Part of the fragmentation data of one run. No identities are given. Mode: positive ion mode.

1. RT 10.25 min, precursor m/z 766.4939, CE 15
Mass I
723.4614 100
721.7710 88
736.8864 82
766.4904 80
753.9495 79
764.1219 79
666.8969 79
390.7585 76
589.5780 73
571.0916 70
383.2388 69
499.9587 68
509.9703 67
738.8106 66
704.4722 66
709.1964 66
725.2570 65
754.4744 65
742.7470 64
701.5983 63
632.1427 61
750.1459 61

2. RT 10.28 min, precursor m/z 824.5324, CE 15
Mass I
822.9990 100
824.5388 83
822.7387 79
89.0614 65
823.0272 61
782.4897 52
310.1794 48
589.1082 48
546.7505 47
812.0059 43
795.9099 42
607.1390 41
796.9329 41
822.9189 41
709.4518 39
822.5176 38
788.7509 38
637.3948 37
315.1789 37
798.3448 37
655.7542 37
813.5040 37

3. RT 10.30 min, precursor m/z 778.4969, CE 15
Mass I
778.4941 100
765.2657 11
765.0790 8
776.8895 7
776.4809 7
603.8667 7
755.9797 7
776.9872 6
744.6646 6
755.6206 6
765.8097 6
572.1517 6
666.1595 6
770.4895 5
753.8129 5
720.0217 5
751.4699 5
515.3051 5
764.4423 5
484.3044 5
761.6650 5
540.9935 5

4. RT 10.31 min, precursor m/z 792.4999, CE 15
Mass I
792.4903 100
89.0603 36
792.5112 35
782.4817 33
790.9106 30
767.9815 24
779.4763 23
664.6943 22
768.4719 22
783.4733 22
779.2866 21
771.4776 20
782.8206 20
785.4955 20
758.3087 20
780.2895 19
732.0883 19
762.0854 19
780.3184 18
373.2202 17
737.9501 17
770.4717 15

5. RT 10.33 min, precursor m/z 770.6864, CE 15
Mass I
770.6837 100
575.6027 9
756.2758 8
756.0676 8
736.2472 8
735.0539 7
767.6821 7
758.3158 6
758.6452 6
757.4839 6
618.3895 6
759.8976 6
756.2394 5
744.0524 5
752.2047 5
769.0723 5
675.4136 5
688.8317 5
744.0807 5
760.4770 5
756.6656 5
683.6094 5

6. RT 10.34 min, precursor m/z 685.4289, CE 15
Mass I
685.4337 100
660.5745 26
653.4037 14
666.5292 13
674.4235 13
646.5333 9
635.7986 8
610.3884 8
640.1430 8
545.5808 8
213.1110 7
583.0166 7
677.1990 7
660.9188 7
568.0373 7
675.2562 7
657.7249 7
382.2223 7
680.4833 7
518.1635 7
654.2112 7
641.5316 6

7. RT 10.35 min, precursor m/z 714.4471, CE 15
Mass I
703.6514 100
673.0251 63
557.6896 54
605.3772 47
685.6385 44
707.8607 43
705.1013 43
629.3832 42
698.1910 42
706.6445 40
706.7425 40
700.4397 39
704.9382 38
694.9478 38
558.8410 37
702.2863 36
704.7551 36
133.0877 35
600.6208 35
552.1813 34
707.2991 33
460.0803 33

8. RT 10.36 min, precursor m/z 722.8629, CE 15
Mass I
715.8846 100
89.0618 56
653.5710 56
609.3630 54
716.5678 50
461.2682 50
585.1670 49
706.4455 46
703.9963 45
523.3223 44
533.3275 43
717.0633 41
685.4418 40
676.4181 40
533.5836 40
695.2349 40
696.9913 39
587.0292 38
491.2997 38
697.2655 37
680.0896 36
713.0833 35

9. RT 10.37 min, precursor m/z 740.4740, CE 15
Mass I
731.4708 100
727.2490 96
738.7978 77
635.3799 74
726.8526 74
731.7826 67
601.2715 57
692.4461 56
498.9855 54
631.7020 54
732.9602 53
715.2617 49
499.4988 44
727.2659 44
710.4355 43
693.9315 43
729.8471 40
723.7043 40
558.0358 40
702.4434 39
723.8591 39
715.0594 38

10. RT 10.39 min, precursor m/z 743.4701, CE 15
Mass I
743.4690 100
679.4167 20
694.2420 19
721.9582 19
674.5320 17
731.4424 15
718.0566 15
387.2425 15
726.4399 15
734.1240 15
712.5917 14
733.0517 14
732.6710 14
729.6621 14
493.7229 14
716.9462 13
716.9585 13
720.3623 13
553.8304 13
728.5858 13
377.2212 13
707.9092 13

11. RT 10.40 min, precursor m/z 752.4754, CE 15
Mass I
752.4852 100
741.3024 29
726.6108 28
613.8809 27
750.8704 26
741.6816 26
692.4061 24
740.9737 21
745.2522 20
721.0534 19
738.6714 19
719.4453 18
745.1644 16
424.2637 14
694.4466 14
739.9689 14
708.6664 14
731.1601 14
719.8032 14
724.8597 14
741.4620 14
481.3030 13

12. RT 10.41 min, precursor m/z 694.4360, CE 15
Mass I
694.4375 100
686.4326 11
685.5862 11
692.9167 9
645.2073 8
691.8431 7
663.7471 7
665.9221 6
673.5858 6
685.9269 6
662.2177 5
474.2967 5
670.6375 5
682.8406 5
683.2146 5
662.9070 5
557.1419 4
600.6057 4
655.2628 4
683.1382 4
508.5702 4
457.4788 4

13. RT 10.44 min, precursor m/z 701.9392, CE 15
Mass I
701.9338 100
670.0801 48
692.7429 41
570.3604 39
700.4357 36
686.4208 34
687.2604 29
697.4327 29
670.6815 28
689.0223 27
621.3766 27
614.4012 26
686.0453 26
476.2939 26
671.0758 26
577.3586 26
677.4180 26
89.0599 25
630.3619 25
688.6386 24
685.8254 24
532.5281 23

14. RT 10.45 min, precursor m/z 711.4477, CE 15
Mass I
711.4552 100
700.4282 77
687.0049 33
699.7695 32
709.6498 32
709.7620 32
89.0603 31
614.3768 31
483.5415 30
487.2847 28
695.5610 28
680.4415 25
697.8306 24
621.9782 24
685.6238 23
573.0175 23
679.4202 21
632.5938 21
689.4475 21
687.7504 21
703.0989 20
464.2867 20

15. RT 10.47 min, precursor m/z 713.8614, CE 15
Mass I
663.2645 100
684.9282 94
697.4493 71
687.6031 65
713.8540 64
89.0605 63
705.1049 62
704.5958 60
647.4089 58
686.4209 55
701.9509 53
694.9263 52
554.2767 52
465.7891 51
700.4283 50
703.1465 50
676.8345 50
699.4225 48
698.4395 48
505.9818 46
700.8403 46
686.8217 44

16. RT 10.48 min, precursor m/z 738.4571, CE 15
Mass I
738.4492 100
703.4348 50
711.9852 47
728.6161 40
711.9471 38
726.6573 36
694.4397 34
511.6568 32
733.6068 32
727.2886 31
725.7806 30
730.5870 30
647.8356 30
736.5963 29
674.4193 28
703.2777 27
470.8905 26
726.9428 26
723.7036 26
726.2603 26
591.9544 25
614.6155 25

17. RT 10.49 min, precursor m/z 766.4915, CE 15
Mass I
756.0723 100
766.4995 77
732.6556 67
732.4656 62
735.4685 48
711.7168 47
738.8603 45
558.7109 43
728.6579 42
542.7288 41
764.8755 39
752.6758 38
737.2643 37
766.4836 34
733.6340 34
711.9532 33
756.2675 33
720.6898 32
685.8237 32
754.6345 31
503.8102 30
760.3092 30

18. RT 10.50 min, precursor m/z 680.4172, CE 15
Mass I
680.4072 100
586.6583 65
672.9275 54
655.5796 48
668.6252 48
582.6079 42
543.1230 40
596.3874 39
672.4223 38
587.3696 37
669.9976 35
505.3088 35
668.7340 35
515.9313 34
589.5486 34
659.3001 34
588.6886 33
616.8831 33
649.9290 32
420.5000 32
661.0475 31
650.6092 31

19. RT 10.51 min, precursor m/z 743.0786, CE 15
Mass I
729.6583 100
741.4658 76
734.1257 65
295.3680 59
133.0884 51
706.1487 51
732.8665 50
722.6193 46
721.6426 45
516.8226 43
357.2222 41
715.4507 38
715.7109 38
722.5873 38
600.7148 36
729.4618 35
732.2953 35
581.1561 34
710.4585 34
728.7865 34
648.7095 34
563.0984 33

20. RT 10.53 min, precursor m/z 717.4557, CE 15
Mass I
717.4600 100
688.6674 61
667.9941 59
554.5452 58
696.9070 57
705.2799 54
708.4467 49
703.6442 49
675.0872 46
692.8538 45
443.7316 45
694.9321 44
417.2639 43
706.0549 43
707.4326 43
89.0596 43
695.0037 39
668.2199 38
684.9210 36
638.3477 36
704.6005 36
668.2094 35

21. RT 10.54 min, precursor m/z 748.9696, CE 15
Mass I
748.9685 100
734.2180 27
733.4609 27
566.1135 27
747.4679 27
741.1343 26
635.4060 26
721.0446 25
713.6365 25
735.2685 25
721.1248 25
717.4494 25
702.7021 24
699.4226 24
714.8467 24
606.3870 23
715.5861 23
518.9849 23
625.1824 23
735.8599 22
709.4445 22
663.4157 22

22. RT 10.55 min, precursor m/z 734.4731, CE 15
Mass I
734.4662 100
677.2906 27
723.6605 24
726.6278 22
621.3746 19
726.4384 18
712.1924 17
715.7358 16
715.9563 16
727.3145 15
721.4453 15
626.2085 15
554.9106 15
423.2602 15
724.4242 14
672.0981 14
719.6006 14
719.4656 14
688.4282 14
707.2679 14
721.9462 13
724.0529 13

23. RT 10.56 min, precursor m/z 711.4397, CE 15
Mass I
711.4354 100
690.0961 56
697.6332 46
697.4376 44
655.9100 44
694.4409 40
709.7546 38
493.8006 37
709.8419 33
671.3023 32
504.9835 32
702.1034 31
432.6854 29
518.8133 29
611.8792 28
700.2739 27
516.0115 27
708.4727 26
622.7117 24
690.9359 23
467.8766 23
623.6911 23

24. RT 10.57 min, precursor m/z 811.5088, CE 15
Mass I
811.5106 100
785.0948 8
801.1908 7
764.2773 7
485.1295 7
782.3145 6
773.4820 6
759.9881 6
792.8347 6
184.0737 6
782.4945 6
804.9957 6
802.8984 5
753.6207 5
770.9981 5
796.9081 5
797.0964 5
788.8833 5
547.7011 5
739.4015 5
346.2019 5
770.3340 5

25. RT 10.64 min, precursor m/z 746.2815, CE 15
Mass I
733.2626 100
718.0517 99
736.4518 78
714.8475 78
737.6062 77
737.1826 70
739.1655 67
735.4614 64
738.2925 64
736.1056 62
736.1284 62
723.9415 61
734.4633 58
744.6775 57
536.7516 56
726.4785 56
743.9973 56
568.3340 55
568.9399 55
721.6144 54
706.6125 53
699.4328 52

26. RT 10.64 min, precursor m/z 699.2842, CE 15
Mass I
688.4380 100
688.2418 59
690.0981 56
677.7204 56
382.0239 52
692.7393 52
89.0609 51
691.6401 51
697.4312 51
672.7452 50
483.2916 47
688.5859 45
635.7927 43
652.5459 41
534.3387 41
697.6385 40
688.6384 39
691.2784 39
592.0380 39
697.5628 39
643.2368 38
654.5106 38

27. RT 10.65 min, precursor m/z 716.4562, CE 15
Mass I
716.4630 100
703.2405 98
714.5712 85
716.4470 77
678.4268 75
689.9444 64
646.3989 63
675.1573 63
387.9089 62
689.7763 58
688.8765 55
697.8907 55
703.8383 55
705.4340 55
711.9165 55
706.7698 54
709.4352 54
689.5952 54
697.2725 51
714.1682 50
600.6585 50
617.8730 49

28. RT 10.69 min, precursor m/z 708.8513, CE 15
Mass I
708.8536 100
699.6060 20
686.0842 18
684.4115 17
670.7615 15
656.4097 14
697.2759 14
695.4164 13
694.5593 13
635.3947 12
89.0618 12
706.9426 12
421.2597 12
701.2897 12
389.7258 12
697.2615 12
687.9418 11
654.7397 10
611.6032 10
688.7177 10
668.0806 10
103.0758 10

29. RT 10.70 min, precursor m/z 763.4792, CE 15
Mass I
763.4729 100
731.9605 21
753.2935 20
357.2244 19
677.5417 19
752.9628 18
737.5828 16
754.4498 15
730.0613 14
729.2692 13
733.9241 13
741.4703 12
737.4558 12
743.7947 11
730.4469 11
753.6386 11
755.6129 11
133.0874 10
435.2639 10
756.8600 10
716.9529 10
726.4457 10

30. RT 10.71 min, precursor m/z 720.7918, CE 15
Mass I
714.4455 100
709.0556 98
709.8389 96
417.0066 88
709.4406 77
690.2917 75
688.6941 62
709.5978 60
496.3017 58
697.9458 58
538.0886 57
688.2318 56
311.2035 55
597.4889 53
719.2766 52
707.0532 51
707.7734 50
668.2470 49
544.1005 49
710.6273 49
712.1959 47
551.8360 47

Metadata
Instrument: Waters SYNAPT G2-S
